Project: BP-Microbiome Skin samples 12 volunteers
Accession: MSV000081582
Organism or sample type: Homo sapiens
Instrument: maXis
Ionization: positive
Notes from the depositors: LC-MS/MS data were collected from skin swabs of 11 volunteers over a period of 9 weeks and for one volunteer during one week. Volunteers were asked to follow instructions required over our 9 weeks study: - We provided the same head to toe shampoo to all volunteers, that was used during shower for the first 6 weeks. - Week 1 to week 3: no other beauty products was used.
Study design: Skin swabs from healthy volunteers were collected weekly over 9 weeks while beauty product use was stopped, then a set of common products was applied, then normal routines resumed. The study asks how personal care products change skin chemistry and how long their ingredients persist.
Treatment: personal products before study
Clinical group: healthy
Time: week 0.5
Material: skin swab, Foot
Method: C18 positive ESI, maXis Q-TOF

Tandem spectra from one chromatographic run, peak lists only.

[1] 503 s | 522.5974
     Ion m/z          int
-------------------------
     95.0820           32
    112.8992           23
    120.0035           22
    133.0974           28
    184.8890           38
    200.8687           25
    205.0972           30
    225.1104           21
    239.1473           26
    252.8748           19
    270.3219           15
    298.3473           19
    313.2774           16
    366.1500           10
    381.3221           18
    384.8277            9
    422.3954           17
    442.7278           16
    463.3327           15
    501.3221           20
    519.3751           28
    519.4067           19
    519.7058           20
    520.5633           11
    520.7351            8
    522.6033          100

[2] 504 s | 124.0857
     Ion m/z          int
-------------------------
    123.0874           16
    124.0376           22
    124.0870          100
    124.1594            5

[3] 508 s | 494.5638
     Ion m/z          int
-------------------------
    111.1171           14
    133.0867           11
    134.9615            9
    183.2117            7
    184.8892            6
    229.0466            5
    242.2715           10
    243.9950            8
    246.7946            4
    270.3252            8
    272.2602            7
    283.2526           11
    284.8038            7
    302.8138            7
    322.2176            5
    371.1806            4
    379.3136            9
    405.3655            8
    430.2142            7
    449.3794            9
    450.2803            7
    459.3529            5
    476.4322            7
    477.2440            9
    477.4221           11
    478.4213           12
    486.3900            8
    494.5667          100

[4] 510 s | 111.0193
     Ion m/z          int
-------------------------
     88.0075           75
     97.0086          100
     99.0042           97
    100.9282           20
    101.0121          100

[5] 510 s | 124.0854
     Ion m/z          int
-------------------------
    123.0957           28
    123.9663           30
    124.0856          100
    124.1368           12

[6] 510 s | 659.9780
     Ion m/z          int
-------------------------
     90.9769           45
    147.0954           57
    169.0830           67
    177.1543           43
    203.0238           51
    245.1637           40
    248.1171           50
    263.0399           40
    277.1659           56
    299.2780           47
    313.2664           67
    326.2694           55
    329.2580           51
    329.2854           41
    351.2072           50
    411.3829           43
    418.2985           56
    439.3900          100
    465.3753           62
    504.0981           44
    620.3959           41
    622.5715           41
    625.3872           42
    639.7717           45
    640.4608           50
    641.5832           50
    656.5134           52
    657.4584           46

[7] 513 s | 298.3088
     Ion m/z          int
-------------------------
     78.9406           67
    107.9674           55
    115.9702           63
    127.8749           56
    175.1155           60
    184.1929           18
    184.8889           38
    214.1259           69
    216.8954           45
    233.8984           51
    251.9151           53
    252.8689           45
    261.7303           36
    296.2124           63
    298.3048          100

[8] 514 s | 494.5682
     Ion m/z          int
-------------------------
    125.0383           28
    141.1657           28
    155.1058           34
    183.0106           28
    185.1170           32
    185.8968           35
    211.2444           28
    239.1358           29
    242.8452           21
    268.2935           21
    278.3467           26
    298.3551           33
    327.7556           26
    343.2998           21
    411.2196           29
    413.9007           26
    429.7541           22
    433.3884           26
    446.8169           22
    449.2954           21
    449.3712           24
    452.7658           28
    475.2978           21
    477.4151           22
    479.4066           27
    491.3543           33
    492.5352           29
    494.5705          100

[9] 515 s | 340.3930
     Ion m/z          int
-------------------------
     93.9516            4
    170.9629            8
    184.2388            7
    228.9689            8
    257.1514            3
    271.9821           10
    275.9338            8
    284.8481            8
    302.7177           10
    340.3911          100

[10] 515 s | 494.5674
     Ion m/z          int
-------------------------
    114.0897           27
    119.0843           25
    121.0973           21
    151.1085           30
    177.1099           19
    200.8493           21
    210.9149           32
    211.2326           20
    219.1232           24
    242.2876           22
    249.1525           18
    254.8772           16
    270.3168           17
    298.3388           18
    313.8342           19
    320.8282           22
    328.0504           17
    410.7959           16
    429.3334           14
    449.3749           22
    451.3592           16
    455.3492           24
    456.3297           25
    475.3914           15
    477.3735           21
    484.3241           15
    492.5552           15
    494.5677          100

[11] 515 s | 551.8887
     Ion m/z          int
-------------------------
     80.9455           39
    107.0728           34
    117.0861           43
    133.0816          100
    144.0714           58
    175.0892           33
    177.1126           54
    221.1200           42
    229.1585           36
    260.2401           32
    298.3547           33
    303.1744           38
    331.2918           44
    341.3647           50
    385.7572           33
    386.7261           54
    417.7496           45
    428.7651           46
    437.2452           42
    463.2523           32
    537.4581           45
    540.8919           93
    540.9169           41
    541.3878           73
    541.4751           50
    541.9063           44
    543.8989           41
    549.9083           35

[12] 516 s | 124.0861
     Ion m/z          int
-------------------------
    117.0280           15
    124.0873          100

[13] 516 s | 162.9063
     Ion m/z          int
-------------------------
    107.0666           45
    116.9743          100

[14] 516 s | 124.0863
     Ion m/z          int
-------------------------
    122.1341           17
    124.0874          100

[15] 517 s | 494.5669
     Ion m/z          int
-------------------------
     87.9742            7
     89.0609           12
    147.9966           10
    155.0188            8
    187.8858           10
    189.1578           10
    197.0331           10
    197.1531           10
    202.9083            8
    221.1228            8
    235.1315           10
    242.2830           13
    244.0172           10
    244.8408           10
    268.2670           15
    269.2806           14
    284.8191           11
    286.8275            9
    295.0979           11
    298.3510            7
    354.2885           12
    369.7884            8
    387.2029            7
    437.2200           10
    448.7721           10
    476.3853            8
    492.5394            9
    494.5651          100

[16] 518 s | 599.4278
     Ion m/z          int
-------------------------
     89.0589           19
    133.0905           18
    157.1247           20
    197.1194           27
    203.0497           27
    256.9692           29
    291.1698           17
    297.2632           25
    302.8278           30
    311.2961           22
    319.1882           18
    362.9124           15
    363.0753           17
    400.3781           22
    400.8953           17
    407.7627           21
    411.3715           25
    428.3528           17
    467.3724           16
    468.3485           19
    524.1840           34
    531.6841           24
    567.4095           16
    581.4648           28
    586.1817           18
    596.6775           24
    597.4595           15
    599.4205          100

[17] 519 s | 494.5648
     Ion m/z          int
-------------------------
    159.1220           10
    238.1431            6
    243.1513           14
    270.3126           13
    295.2171            8
    298.3370            8
    299.2992           14
    302.2366           15
    308.8108           15
    312.9362            6
    330.9402           14
    339.9111            8
    346.8402           13
    353.3981            9
    371.8629            8
    379.8445            6
    388.7845           12
    391.7928           12
    414.2757           17
    449.3690           13
    451.3358           11
    451.3822           10
    459.3830           12
    475.4004            8
    479.4008           12
    492.4021           13
    492.5609           15
    494.5678          100

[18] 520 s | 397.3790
     Ion m/z          int
-------------------------
    111.0816           26
    113.1507           31
    137.1342           39
    159.1546           47
    173.1373           35
    176.9774           30
    177.1281           38
    184.9001           35
    227.9559           35
    230.8826           31
    238.9844           38
    244.8374           27
    276.0192           37
    288.1181           22
    312.9011           32
    314.1648           41
    333.0556           33
    333.1826           22
    335.9935           24
    352.3562           31
    353.8093           22
    366.8351           24
    372.8372           25
    379.3061           25
    379.3410           23
    395.3106           26
    395.3501           27
    397.3827          100

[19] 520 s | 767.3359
     Ion m/z          int
-------------------------
    140.0644           36
    175.9870           35
    199.0611           42
    239.1105           39
    240.2862           34
    259.1280           34
    281.1622           39
    282.8079           57
    283.2636           40
    287.0966           35
    311.3417           51
    337.1095           38
    393.2937          100
    394.3045           35
    395.3066           34
    427.2632           52
    431.1634           40
    452.7390           36
    456.8938           48
    462.8579           37
    598.7723           34
    599.3902           38
    600.4380           45
    620.6034           37
    722.7333           47
    755.5540           45
    764.5751           35
    765.4603           35

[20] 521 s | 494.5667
     Ion m/z          int
-------------------------
    169.1919           18
    182.8919           14
    190.9006           18
    209.1140           16
    224.1244           13
    239.1413           16
    242.2904           12
    242.8477           11
    249.1302           14
    250.8684           18
    262.2223           20
    270.3138           14
    298.3394           12
    301.1387           14
    328.1220           13
    332.8636           13
    359.7913           11
    368.8713           12
    381.8038           11
    393.2897           15
    399.2852           19
    451.3765           19
    459.4430           13
    467.7080           11
    475.3869           11
    491.3399           16
    492.3363           12
    494.5653          100

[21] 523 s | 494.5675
     Ion m/z          int
-------------------------
     85.1022            8
     97.0950            8
    101.0803           10
    133.0883           11
    145.0152           10
    168.0406           10
    184.8904           10
    239.1536           10
    242.1450           11
    243.2506            8
    270.3231           17
    271.3100            9
    283.1759            8
    323.0070            7
    343.9733           10
    404.7458            8
    449.3890           10
    450.9138           10
    451.3867           10
    453.7169            7
    461.3923            7
    475.3096           10
    476.6975            8
    477.4313            8
    491.4236            7
    492.3700           11
    492.4237           10
    494.5680          100

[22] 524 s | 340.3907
     Ion m/z          int
-------------------------
    109.0958           16
    123.1157           21
    162.9006           17
    213.1403           20
    218.9197            9
    252.8810           15
    255.0257           18
    256.1158           14
    269.2703           12
    281.6956           11
    338.3368           10
    340.3911          100

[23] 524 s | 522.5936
     Ion m/z          int
-------------------------
     80.9471           60
    133.0813           60
    177.1148           65
    184.8880           74
    190.9025           73
    208.9183           94
    216.9271           73
    223.1698           71
    249.8741           61
    270.3155           84
    285.2367           71
    295.8970           74
    298.3505           82
    299.3460           95
    311.3029           73
    356.7467           85
    399.8927           79
    431.8486           56
    444.7292           65
    456.8468           71
    467.7547           61
    468.6537           71
    506.3820           81
    512.6688           63
    518.3559           85
    518.9761          100
    519.4201           85
    520.5690           71

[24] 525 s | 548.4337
     Ion m/z          int
-------------------------
     90.9731           48
    101.0720           62
    101.1000           60
    101.1200           66
    115.1074           54
    117.0921           75
    173.1516           78
    176.9717           52
    233.1715           70
    237.9004           52
    241.2049           66
    270.7236           73
    276.8681           48
    295.6915           73
    298.7280           60
    301.2242          100
    309.2260           51
    314.2805           50
    345.0832           53
    369.0957           54
    423.3471           48
    452.8481           58
    483.7406           66
    487.3193           60
    504.1828           53
    540.4156           83
    540.5298           52
    542.3848           64

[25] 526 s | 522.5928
     Ion m/z          int
-------------------------
    105.8499           42
    124.1124           36
    184.8836           36
    208.1315           41
    209.1998           30
    239.1500           43
    252.2677           27
    257.0708           31
    262.2441           26
    268.8135           24
    287.1836           26
    298.3313          100
    353.2106           22
    356.8702           22
    358.8333           30
    387.2761           29
    431.8357           33
    452.3871           43
    463.3832           26
    474.7235           22
    490.4550           41
    500.6982           32
    501.8465           47
    507.4959           44
    508.4714           99
    520.4031           27
    520.5731           46
    522.5866           98

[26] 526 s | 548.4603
     Ion m/z          int
-------------------------
     82.0399           18
    115.1137           40
    120.9918           20
    173.1631           22
    175.1306           20
    200.8655           17
    210.2275           17
    214.1569           47
    233.1684           18
    234.2108           20
    249.2018           16
    257.1632           29
    269.7171           17
    293.2081           21
    301.7213           19
    311.8113           19
    321.1689           26
    330.2276           23
    366.2901           17
    389.2072           18
    452.7889           21
    466.6971           17
    506.6767           20
    529.0095           18
    539.9846           27
    546.3551           22
    546.6030           31
    548.4577          100

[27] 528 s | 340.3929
     Ion m/z          int
-------------------------
     80.9472           16
    162.9006           21
    190.9059           23
    216.9154           14
    286.3156           10
    294.9097           13
    299.8565           20
    307.1918           12
    324.7993           15
    340.3906          100

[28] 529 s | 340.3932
     Ion m/z          int
-------------------------
    158.9666           20
    162.9033           16
    279.0661           20
    284.3077           14
    284.7537            5
    295.2103           17
    295.8357            9
    300.9282           21
    321.3228           17
    325.3227           17
    340.3938          100

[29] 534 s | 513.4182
     Ion m/z          int
-------------------------
    120.0821           14
    126.0716           25
    130.0647           20
    140.0645           17
    142.1450           17
    162.1178           19
    175.9503           18
    216.9187           18
    225.1644           15
    226.9524           19
    239.1446           15
    252.8789           21
    284.8110           20
    288.8782           25
    298.8251           16
    321.8650           18
    331.1685           15
    342.7801           22
    359.2261           16
    392.2656           17
    434.7751           20
    494.3766           19
    510.4061           15
    510.5294           16
    510.5609           32
    510.5923           17
    511.6080           22
    513.4164          100

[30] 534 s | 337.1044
     Ion m/z          int
-------------------------
    131.0847           21
    191.9046           19
    214.0647            4
    218.8701           32
    307.2307           15
    337.1073          100

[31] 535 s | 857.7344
     Ion m/z          int
-------------------------
    117.0880            5
    171.1341            5
    175.1178            5
    181.8608            5
    189.1237            5
    191.1422            5
    239.1811            6
    257.1891            8
    271.2134            6
    285.0757            8
    294.0704            5
    393.3485            8
    411.3624            9
    425.3585            5
    426.3677            5
    429.0524            6
    429.3708          100
    429.4601           11
    430.3730           32
    430.4247            9
    431.3820            7
    502.7607            4
    525.2767            6
    577.4736            5
    593.4911            5
    811.7063            5
    817.6982            5
    854.7055            5

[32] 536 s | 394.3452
     Ion m/z          int
-------------------------
     90.9801           36
    133.0881           20
    149.1473            5
    155.1844           20
    167.0343           24
    168.0327           12
    184.8946           12
    196.1324           17
    196.9964           13
    208.9039           19
    220.9450           16
    226.9476           23
    250.1552           29
    251.1672            5
    273.2582           21
    282.2296           21
    299.2783           18
    322.2501           21
    323.2659           23
    327.7744           17
    349.9271           17
    382.1607            6
    385.7054           22
    394.3426          100

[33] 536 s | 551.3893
     Ion m/z          int
-------------------------
     80.9471           25
    113.1316           39
    117.0901           36
    184.8870           28
    189.0590           29
    219.2080           29
    265.2663           26
    280.2612           29
    287.2917           27
    298.2749           22
    298.3607           26
    299.3505           25
    314.2843           27
    337.1712           28
    344.1425           29
    346.8177           27
    376.7432           31
    414.1620           23
    453.9534           29
    462.6950           31
    518.5006           28
    534.4769           39
    536.9866           27
    540.4841           24
    547.2482           27
    548.6069           36
    549.2916           27
    551.3856          100

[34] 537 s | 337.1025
     Ion m/z          int
-------------------------
    168.0352           35
    190.9003           29
    201.1673           36
    216.9212           38
    255.8708           36
    270.8809           41
    304.1852           26
    314.8449            5
    319.2767           53
    337.0992          100

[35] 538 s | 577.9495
     Ion m/z          int
-------------------------
     76.0739           30
     81.0260           59
    115.0855           38
    115.1097           40
    161.1069           40
    173.1526          100
    174.1476           43
    185.1274           31
    221.1316           31
    233.1782           41
    243.1829           54
    249.2097           37
    270.2190           37
    272.1982           53
    295.3062           30
    296.2669           29
    307.7360           37
    309.1954           37
    356.7811           34
    385.7919           33
    437.7979           32
    474.6772           29
    506.7765           34
    529.8663           34
    554.4296           42
    568.9378           69
    574.4781           32
    575.4219           31

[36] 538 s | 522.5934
     Ion m/z          int
-------------------------
     90.9790           27
    131.0869           28
    133.0838           24
    158.9667           33
    176.9696           18
    177.1124           26
    190.9254           21
    225.2180           27
    226.9487           18
    241.0389           20
    242.8447           18
    256.2975           24
    256.8835           18
    270.3116           24
    280.2716           18
    281.2524           32
    295.2891           21
    298.3441           22
    299.3476           19
    302.8350           26
    320.8579           30
    381.3263           25
    410.7552           19
    427.4854           32
    455.3191           19
    467.2009           19
    520.5721           23
    522.5897          100

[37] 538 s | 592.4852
     Ion m/z          int
-------------------------
    107.9404            5
    120.9900            7
    184.8895           12
    227.2067            6
    280.8259            5
    288.8376            6
    297.1504            5
    316.1166            6
    317.8686            5
    328.3238            8
    336.9273            5
    341.2983            6
    348.1820            7
    374.7747            5
    400.7524            5
    406.8363            8
    424.8507            4
    433.3212            5
    446.2908            7
    504.8183            4
    524.8309            4
    534.1214            7
    535.8595            5
    545.7248            4
    589.4066            4
    590.4403            5
    590.4786            5
    592.4891          100

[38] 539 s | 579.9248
     Ion m/z          int
-------------------------
     93.0692           62
    101.0744           43
    115.1114           44
    116.1136           41
    117.0917           50
    173.1553          100
    175.1329           80
    181.9496           44
    199.0895           42
    206.1409           54
    214.1520           45
    231.1822           59
    233.1693           60
    272.1919           64
    272.6989           59
    280.2627           47
    290.7193           68
    298.7462           43
    301.2011           47
    303.0255           49
    339.2999           47
    410.7636           46
    443.3086           49
    505.3336           49
    542.4885           44
    560.5093           96
    566.5820           50
    571.9037           57

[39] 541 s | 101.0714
     Ion m/z          int
-------------------------
    101.0698          100

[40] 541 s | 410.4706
     Ion m/z          int
-------------------------
     80.9491           21
     88.0022           16
    166.0777           15
    172.1502            7
    186.2192           18
    191.9046           14
    231.9354            8
    235.8971           17
    237.0190           11
    244.8472           17
    284.8078           10
    363.3108           11
    391.3096            5
    410.4694          100

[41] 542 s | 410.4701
     Ion m/z          int
-------------------------
    115.0747           19
    119.9904           11
    175.7840           18
    177.1096           11
    185.1327           16
    189.1083           15
    196.1325           22
    208.8897           16
    214.2534           18
    218.9080           13
    232.0591           22
    249.8114           18
    270.3045           22
    288.1147            7
    298.3541           14
    309.8981           11
    324.7885           10
    342.7575            8
    390.7467            8
    391.3207           20
    400.7798           18
    408.0718           10
    410.4703          100

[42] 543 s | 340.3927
     Ion m/z          int
-------------------------
     80.9459           18
     82.9428           13
    128.0252            2
    137.1341           16
    162.9005           23
    190.1237           20
    190.9085           15
    191.9041           22
    201.7683           14
    207.0948           17
    211.0066           21
    226.0627           18
    254.0582           14
    294.9504           13
    297.1498           25
    330.1484           11
    338.3330           11
    340.3914          100

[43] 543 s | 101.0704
     Ion m/z          int
-------------------------
    101.0705          100
    101.0921           22

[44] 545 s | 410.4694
     Ion m/z          int
-------------------------
     91.0719           48
    115.0790           28
    125.0312           31
    158.9591           49
    180.9104           35
    191.8988           48
    216.9214           26
    240.8998           27
    243.8741           35
    250.1792           12
    296.2017           38
    328.6947           18
    341.3347           47
    353.2524           40
    388.7884           26
    391.3090           35
    394.2284           35
    410.4688          100

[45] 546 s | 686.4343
     Ion m/z          int
-------------------------
    119.0906            7
    150.1323            9
    175.1126           11
    184.8786            7
    191.1451            7
    226.9516            8
    243.9300            8
    250.2233            8
    283.2707           11
    284.8108            8
    306.9029            7
    340.2815            8
    343.7595            9
    347.1551            9
    409.3420            8
    441.2079            8
    471.3521            8
    497.2445            7
    530.2322            8
    530.6854            8
    536.6188            8
    555.3048            7
    657.4064            9
    665.4589            8
    672.9465           10
    679.9939            9
    683.3468            8
    686.4400          100

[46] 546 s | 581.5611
     Ion m/z          int
-------------------------
    116.1092           24
    169.0419           19
    231.9533           20
    252.8856           27
    254.2424           23
    255.7948           20
    259.2273           20
    282.2823          100
    283.2831           22
    284.2742           21
    286.9047           21
    310.3117           35
    326.0223           20
    335.2179           22
    343.3305           27
    344.3347           23
    369.3525           26
    372.3539           19
    425.2153           20
    475.6779           21
    511.0052           23
    518.7412           19
    533.7766           19
    564.5524           20
    575.9463           22
    579.3625           19
    579.4362           24
    581.5552           83

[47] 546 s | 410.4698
     Ion m/z          int
-------------------------
     90.9733           23
    107.9672           24
    148.9484           23
    162.9033           17
    184.8948           20
    187.2241           17
    190.8998           14
    196.1215            8
    198.8817           15
    200.8603           18
    222.8375           14
    242.8415           17
    243.9394           19
    246.0147           13
    254.1188            6
    286.8340           16
    300.2768           14
    341.2687            9
    343.7963           16
    364.3190           16
    366.2605           12
    391.2226           24
    391.3051           17
    406.8201           10
    408.3211           16
    410.4753          100

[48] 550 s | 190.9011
     Ion m/z          int
-------------------------
    116.1070           11
    138.9595          100

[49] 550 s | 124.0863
     Ion m/z          int
-------------------------
    106.0609           12
    124.0857          100

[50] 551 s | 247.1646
     Ion m/z          int
-------------------------
     80.9454           42
     99.0420           41
    124.0853           88
    158.1655            6
    190.9801           36
    200.8574           39
    247.1629          100

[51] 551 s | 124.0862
     Ion m/z          int
-------------------------
    123.0883            9
    123.9615            9
    124.0324           10
    124.0572           12
    124.0855          100
    124.1153           12
